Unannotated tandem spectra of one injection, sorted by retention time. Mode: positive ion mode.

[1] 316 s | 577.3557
m/z	intensità
261.110	134
262.113	20
267.159	18
337.105	248
338.108	53
365.137	58
366.139	12
505.335	303
506.339	89
507.344	15
574.307	18
574.358	30
575.322	75
577.356	999

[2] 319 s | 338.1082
m/z	intensità
126.092	47
138.091	65
180.102	999
181.106	101
206.049	156
224.059	274
225.059	41
236.202	66
240.054	59
242.071	348
243.073	44
258.065	46
319.274	365
320.276	88
331.133	72
338.108	101

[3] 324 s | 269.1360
m/z	intensità
79.055	47
95.086	96
119.087	58
126.968	49
128.986	49
137.057	40
139.041	114
153.054	316
209.117	999
210.120	115
215.022	48
219.055	64
245.067	45
249.146	107
267.157	480
269.135	253

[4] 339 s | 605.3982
m/z	intensità
309.258	314
337.253	112
355.264	442
356.268	107
373.274	212
392.249	520
392.750	281
400.246	288
400.748	158
401.253	999
401.755	525
402.257	169
409.251	713
409.753	342
410.258	616
410.760	335
418.256	362
418.758	187
426.253	118
445.227	182
447.242	243
605.396	238

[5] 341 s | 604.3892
m/z	intensità
325.253	99
353.247	57
365.137	48
371.258	131
400.246	112
400.750	56
408.242	91
408.747	53
409.251	266
409.752	137
417.249	160
417.750	83
418.257	125
418.757	75
426.254	999
426.757	462
427.218	64
427.257	162
445.226	317
446.233	75
463.237	69
602.378	58

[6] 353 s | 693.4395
m/z	intensità
180.103	10
263.081	10
335.218	32
337.105	69
337.234	18
338.108	11
351.208	13
369.196	11
377.195	9
377.231	10
379.248	9
381.131	210
381.259	9
382.134	45
383.249	18
383.278	30
621.419	89
622.423	38
690.404	17
691.377	25
691.420	26
693.441	999

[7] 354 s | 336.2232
m/z	intensità
81.069	139
83.087	168
91.056	153
95.085	272
105.032	299
121.103	195
133.099	168
149.056	164
179.002	239
183.106	139
195.100	191
197.014	226
215.021	224
229.073	166
245.069	144
247.084	273
294.241	160
317.158	189
319.277	166
334.223	215
334.271	181
336.224	999

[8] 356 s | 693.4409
m/z	intensità
231.090	16
263.081	42
282.282	17
337.105	201
338.108	35
357.281	96
358.283	33
377.199	24
377.230	47
378.226	16
379.212	30
379.244	26
381.132	242
381.259	19
382.134	46
383.240	20
383.278	26
621.419	104
622.422	34
691.372	26
691.416	37
693.442	999

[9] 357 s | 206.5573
m/z	intensità
77.040	110
95.049	108
105.035	999
106.047	92
117.003	95
147.984	52
160.992	290
179.002	480
197.013	637
198.017	56

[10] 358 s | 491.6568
m/z	intensità
105.034	439
149.060	674
150.063	69
179.002	58
197.012	81
215.023	104
267.054	79
285.065	87
334.097	999
335.100	136
345.065	40
371.081	149
389.092	97
475.108	355
476.111	99

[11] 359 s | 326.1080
m/z	intensità
105.034	786
106.037	59
149.060	999
150.062	87
181.034	45
199.045	130
207.049	52
225.061	109
303.073	56

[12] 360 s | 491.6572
m/z	intensità
105.034	416
149.060	646
150.063	66
179.002	48
197.012	80
215.023	102
267.054	74
285.065	84
334.097	999
335.100	136
371.081	147
389.092	92
475.108	344
476.111	99

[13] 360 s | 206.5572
m/z	intensità
77.039	193
95.049	157
105.034	999
117.002	80
160.992	251
179.001	620
197.012	786
198.019	48

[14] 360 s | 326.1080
m/z	intensità
95.050	42
105.034	849
106.038	78
149.060	999
150.064	99
181.036	60
199.045	158
207.051	45
225.061	95
303.071	73

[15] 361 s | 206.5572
m/z	intensità
77.040	127
95.049	212
105.035	869
106.042	41
117.001	141
150.986	71
160.991	430
179.002	595
180.006	43
184.005	65
197.012	999
198.015	80

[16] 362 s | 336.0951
m/z	intensità
77.040	52
95.050	66
105.034	999
106.037	84
149.060	869
150.063	112
160.991	144
179.002	317
197.012	501
215.023	672
216.026	46
267.054	74
285.065	95

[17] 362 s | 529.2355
m/z	intensità
105.034	375
149.060	653
150.063	60
214.253	271
215.021	57
215.257	50
245.071	60
263.084	81
267.053	59
285.065	88
319.107	83
334.097	999
335.102	97
363.173	55
371.083	129
373.227	59
389.092	91
475.109	203
476.109	52
493.117	149
494.120	47
527.335	54

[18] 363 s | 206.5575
m/z	intensità
77.040	134
84.959	55
95.050	264
105.034	996
106.036	106
117.000	95
160.990	299
165.994	49
179.001	567
197.012	999
198.017	95
201.006	43

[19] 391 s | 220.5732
m/z	intensità
56.967	43
77.039	105
95.049	86
96.052	50
105.034	682
117.002	70
150.984	42
160.992	245
179.001	400
180.004	52
184.005	48
197.012	701
198.015	75
215.023	999
216.029	76
217.076	84

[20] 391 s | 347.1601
m/z	intensità
105.034	999
106.037	424
107.039	137
136.053	54
149.060	79
163.076	477
164.078	342
165.081	147
179.003	126
197.011	200
215.022	246
235.032	60
291.094	99
345.199	59
347.161	94

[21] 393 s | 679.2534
m/z	intensità
337.106	999
338.109	203
365.137	648
366.141	144

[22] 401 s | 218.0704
m/z	intensità
77.041	77
95.049	173
105.034	921
106.037	50
150.984	97
160.992	210
168.996	46
179.003	415
197.013	552
215.023	999
216.025	77

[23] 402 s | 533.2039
m/z	intensità
105.034	920
106.038	78
163.076	999
164.080	119
179.002	50
197.013	82
215.023	126
240.092	42
301.111	305
359.082	44
362.130	794
363.132	102
381.103	124
399.114	452
400.118	113
503.140	894
504.144	291
505.145	55
521.151	278
522.154	87

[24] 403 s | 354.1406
m/z	intensità
105.034	999
106.038	67
163.076	335
181.038	49
199.046	101
337.201	57

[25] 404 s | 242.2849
m/z	intensità
77.039	100
85.103	84
95.049	100
105.034	999
106.038	76
117.002	42
150.986	68
160.990	245
161.995	58
163.075	131
168.996	67
179.003	351
180.005	62
181.007	41
197.012	759
198.018	110
212.987	51
215.023	873
216.026	103
233.031	47
242.286	342

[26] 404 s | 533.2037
m/z	intensità
105.034	906
106.037	68
163.076	999
164.079	126
179.002	54
197.013	91
215.023	118
240.092	46
301.111	337
319.051	63
362.130	861
363.132	118
381.103	169
399.114	537
400.116	125
503.140	993
504.144	319
505.145	67
521.151	309
522.155	108

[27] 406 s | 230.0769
m/z	intensità
77.040	57
95.049	90
105.034	779
160.991	195
179.002	458
197.013	722
215.024	999

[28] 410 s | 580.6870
m/z	intensità
89.062	45
121.066	25
133.088	88
144.079	44
166.093	33
177.115	44
221.141	16
247.210	48
363.186	23
407.212	46
408.214	18
451.239	57
495.265	36
539.296	18
578.378	83
578.680	332
578.877	50
579.015	305
580.686	999

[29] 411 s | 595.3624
m/z	intensità
89.062	55
121.067	27
133.088	83
144.080	45
166.093	28
177.117	50
180.106	29
188.106	19
247.210	41
291.237	25
301.160	82
407.213	47
451.239	57
452.241	15
495.267	38
539.292	20
592.361	20
592.423	27
593.356	314
593.690	256
595.363	999

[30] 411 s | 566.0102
m/z	intensità
89.062	59
121.067	42
133.089	100
144.080	49
166.094	26
177.115	65
247.209	50
251.086	27
291.237	32
363.183	31
407.212	69
451.239	65
495.265	51
539.293	26
562.414	48
562.502	41
563.362	41
563.413	72
563.508	49
564.004	495
564.338	427
566.010	999

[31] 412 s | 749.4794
m/z	intensità
89.063	21
133.091	42
144.083	21
149.138	22
163.154	16
166.096	19
177.119	23
195.145	19
247.215	29
249.194	15
263.211	14
291.243	26
323.286	20
341.296	33
359.308	205
360.312	30
407.220	16
451.247	18
746.470	42
746.976	35
747.480	22
749.479	999

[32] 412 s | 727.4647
m/z	intensità
89.063	21
121.069	9
133.091	37
144.083	18
147.085	6
165.096	7
166.097	18
177.119	23
188.111	10
210.126	7
221.147	9
247.215	26
291.242	23
363.191	7
407.220	14
451.249	18
495.274	12
539.302	6
724.456	39
724.959	36
725.466	22
727.465	999

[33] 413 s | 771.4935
m/z	intensità
89.063	21
121.069	7
133.091	45
144.082	25
166.097	20
177.119	25
188.110	14
210.126	7
221.147	7
247.215	27
291.243	23
337.219	7
359.308	12
399.302	39
400.307	7
407.219	17
451.247	17
495.275	12
768.485	36
768.995	34
769.509	22
771.494	999

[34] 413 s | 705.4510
m/z	intensità
89.063	17
121.069	10
133.091	40
144.083	18
147.086	7
165.097	8
166.097	17
177.119	20
188.110	10
210.126	7
247.215	30
291.243	22
337.217	9
365.150	9
407.221	16
451.246	18
495.275	12
702.442	45
702.943	38
703.446	22
703.950	8
705.451	999

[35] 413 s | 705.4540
m/z	intensità
89.064	20
121.069	10
133.091	37
144.083	19
147.087	7
166.097	15
177.119	23
188.111	8
221.148	7
247.216	29
248.219	6
291.244	19
337.219	7
363.193	6
365.150	8
407.221	14
451.250	16
495.278	11
702.445	46
702.949	38
703.448	20
705.454	999

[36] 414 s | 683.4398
m/z	intensità
89.063	17
121.070	9
133.091	36
144.083	17
147.086	6
165.098	7
166.097	13
177.120	20
188.112	11
221.148	6
247.216	28
275.164	8
291.244	21
363.193	7
407.222	14
451.250	15
495.278	13
680.430	53
680.932	38
681.435	22
681.938	8
683.440	999

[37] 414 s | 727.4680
m/z	intensità
89.064	20
121.069	8
133.091	40
144.083	24
165.097	9
166.097	20
177.120	28
188.111	12
210.127	7
221.147	6
247.216	31
248.219	6
291.245	22
292.247	5
363.192	5
407.221	16
451.250	17
495.278	12
724.459	41
724.963	33
725.469	23
727.468	999

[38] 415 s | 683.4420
m/z	intensità
89.064	22
121.070	10
133.092	40
144.084	18
149.102	5
165.099	8
166.098	15
177.120	24
188.112	9
210.128	6
221.148	7
247.216	27
291.244	21
363.193	6
407.223	13
451.252	15
495.280	11
680.432	49
680.935	38
681.436	23
681.940	7
683.442	999

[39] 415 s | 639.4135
m/z	intensità
85.106	5
89.064	18
121.070	12
133.092	32
144.084	14
165.100	6
166.098	13
177.119	19
188.113	6
221.149	5
247.217	25
291.246	15
363.198	7
407.223	15
451.251	15
495.279	11
636.404	73
636.905	44
637.404	28
637.910	6
639.413	999

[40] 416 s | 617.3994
m/z	intensità
89.064	20
121.070	15
133.092	31
144.083	14
166.098	8
177.120	17
247.217	27
291.245	13
321.255	10
407.222	14
433.280	10
451.251	18
451.293	13
478.007	9
495.278	13
540.031	26
558.043	10
614.390	73
614.891	53
615.397	24
615.894	9
617.399	999

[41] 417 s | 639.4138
m/z	intensità
89.064	22
121.070	12
133.091	34
144.084	16
147.088	8
165.098	6
166.097	12
177.120	18
188.111	7
221.149	6
247.217	23
248.221	5
275.166	8
291.245	17
407.222	14
451.251	15
495.280	10
636.404	68
636.906	43
637.404	27
637.913	6
639.414	999

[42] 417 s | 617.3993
m/z	intensità
89.064	23
121.070	12
133.092	32
144.084	13
166.098	14
177.119	14
247.217	25
291.244	14
319.240	45
320.241	8
407.222	17
451.251	14
451.291	9
478.011	8
495.280	10
540.031	21
558.039	8
614.390	78
614.893	49
615.393	27
615.893	7
617.399	999

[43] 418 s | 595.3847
m/z	intensità
89.064	16
121.070	13
133.092	28
144.084	13
147.087	7
165.099	6
166.098	11
177.121	16
188.112	5
247.217	22
291.246	13
297.256	9
319.238	9
407.223	13
451.251	14
495.281	9
592.376	81
592.879	56
593.377	30
593.884	7
595.385	999

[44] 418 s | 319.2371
m/z	intensità
95.089	83
109.079	112
109.105	86
119.090	109
121.107	86
135.085	93
149.065	130
151.074	78
151.103	102
163.034	82
203.069	101
207.065	133
227.064	120
227.146	83
229.140	82
245.080	340
257.147	129
263.091	158
275.163	397
293.176	157
317.204	92
319.236	999

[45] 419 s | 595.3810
m/z	intensità
89.063	17
121.069	10
133.091	24
144.083	12
147.086	6
166.097	10
177.119	16
247.215	18
291.243	12
297.253	6
319.236	6
407.221	11
451.247	12
495.275	9
552.325	5
592.373	75
592.875	45
593.376	27
593.876	8
595.381	999

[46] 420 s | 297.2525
m/z	intensità
67.057	89
79.058	97
81.073	264
93.073	132
95.089	443
97.104	65
107.090	114
109.104	228
113.064	69
121.106	151
135.121	166
149.138	81
153.133	59
155.148	171
169.128	707
169.165	384
170.132	65
183.144	999
184.149	95
251.245	190
279.240	72
297.250	62

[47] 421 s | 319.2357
m/z	intensità
81.071	33
85.103	37
149.064	79
151.070	36
169.127	79
183.143	44
189.052	48
207.064	50
215.031	39
227.069	39
245.080	126
251.088	49
263.087	72
317.220	88
319.237	999

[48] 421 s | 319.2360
m/z	intensità
93.075	31
95.091	60
96.070	35
105.038	36
107.089	49
109.081	87
109.105	46
121.104	29
123.094	48
133.106	31
151.071	58
181.048	32
203.068	39
217.083	31
227.064	33
233.072	30
245.079	41
257.119	29
273.110	29
275.164	52
319.236	999

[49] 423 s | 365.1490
m/z	intensità
89.062	66
95.091	28
105.038	66
127.082	28
145.107	28
147.124	48
149.064	30
161.136	42
197.020	64
243.107	67
245.080	30
259.134	33
347.359	31
353.212	31
362.746	62
363.260	72
363.348	79
365.149	999

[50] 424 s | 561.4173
m/z	intensità
89.063	5
133.089	11
267.164	5
559.362	15
561.418	999

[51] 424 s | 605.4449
m/z	intensità
89.063	7
133.090	9
144.082	5
177.119	6
307.236	11
319.237	17
365.150	18
371.223	7
602.231	34
602.386	21
602.888	15
603.229	16
603.393	18
603.880	5
605.446	999

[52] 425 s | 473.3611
m/z	intensità
89.064	7
133.090	6
165.097	12
449.274	7
470.261	9
471.308	9
471.340	9
473.363	999

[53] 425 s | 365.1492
m/z	intensità
105.036	49
133.106	48
181.042	43
207.061	83
233.081	81
241.226	55
243.105	42
251.090	46
253.192	40
277.105	38
321.136	49
327.193	79
340.723	41
353.214	52
362.245	101
362.749	212
363.254	106
363.351	127
365.149	999

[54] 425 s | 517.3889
m/z	intensità
89.062	9
133.091	11
177.118	6
515.343	13
517.391	999

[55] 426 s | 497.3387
m/z	intensità
89.063	29
98.988	32
133.090	25
155.016	98
165.096	29
173.028	8
177.118	14
241.224	23
251.089	13
433.206	8
449.274	24
477.317	10
479.384	13
481.347	10
494.329	95
494.831	70
495.329	60
495.835	8
497.339	999

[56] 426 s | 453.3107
m/z	intensità
89.063	35
123.123	14
133.091	23
151.082	19
177.120	21
207.061	11
233.080	25
241.227	29
251.091	31
275.118	14
277.106	28
278.107	11
321.134	11
339.231	12
353.213	20
371.224	16
428.292	18
450.302	257
450.804	164
451.306	92
453.311	999

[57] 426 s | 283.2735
m/z	intensità
69.073	457
79.057	363
81.073	521
83.089	880
93.073	742
95.089	915
97.068	609
97.105	657
107.090	932
109.105	579
111.084	343
111.121	298
121.105	965
125.101	273
135.122	999
139.117	454
149.138	682
153.133	207
163.154	354
167.149	201
177.171	222
247.250	195

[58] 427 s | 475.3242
m/z	intensità
472.316	62
472.817	42
473.362	999
475.324	363

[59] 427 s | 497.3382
m/z	intensità
85.104	8
89.063	21
98.988	18
133.092	27
144.083	11
155.016	70
165.097	10
177.118	15
241.224	10
251.089	8
477.316	7
479.385	8
481.348	11
481.399	12
494.331	112
494.832	69
495.332	53
495.831	7
497.338	999

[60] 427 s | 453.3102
m/z	intensità
89.063	34
133.091	34
151.081	13
152.085	12
177.118	11
207.061	18
233.077	20
241.223	18
251.089	27
275.122	11
277.105	20
428.291	24
428.791	14
450.302	238
450.803	169
451.306	69
451.809	12
453.310	999

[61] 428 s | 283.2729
m/z	intensità
69.073	521
79.058	228
81.073	560
83.089	643
85.105	162
93.073	651
95.089	637
97.068	547
97.105	570
107.089	855
109.106	347
111.084	335
111.121	176
121.105	806
123.121	151
125.101	284
135.121	999
139.118	282
149.138	578
153.134	221
163.153	362
177.170	156

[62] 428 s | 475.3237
m/z	intensità
165.097	96
472.315	146
472.817	105
473.362	999
475.323	843

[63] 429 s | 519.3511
m/z	intensità
516.344	82
516.844	54
517.390	553
519.352	999

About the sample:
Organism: Homo sapiens
Instrument: impact
Preparation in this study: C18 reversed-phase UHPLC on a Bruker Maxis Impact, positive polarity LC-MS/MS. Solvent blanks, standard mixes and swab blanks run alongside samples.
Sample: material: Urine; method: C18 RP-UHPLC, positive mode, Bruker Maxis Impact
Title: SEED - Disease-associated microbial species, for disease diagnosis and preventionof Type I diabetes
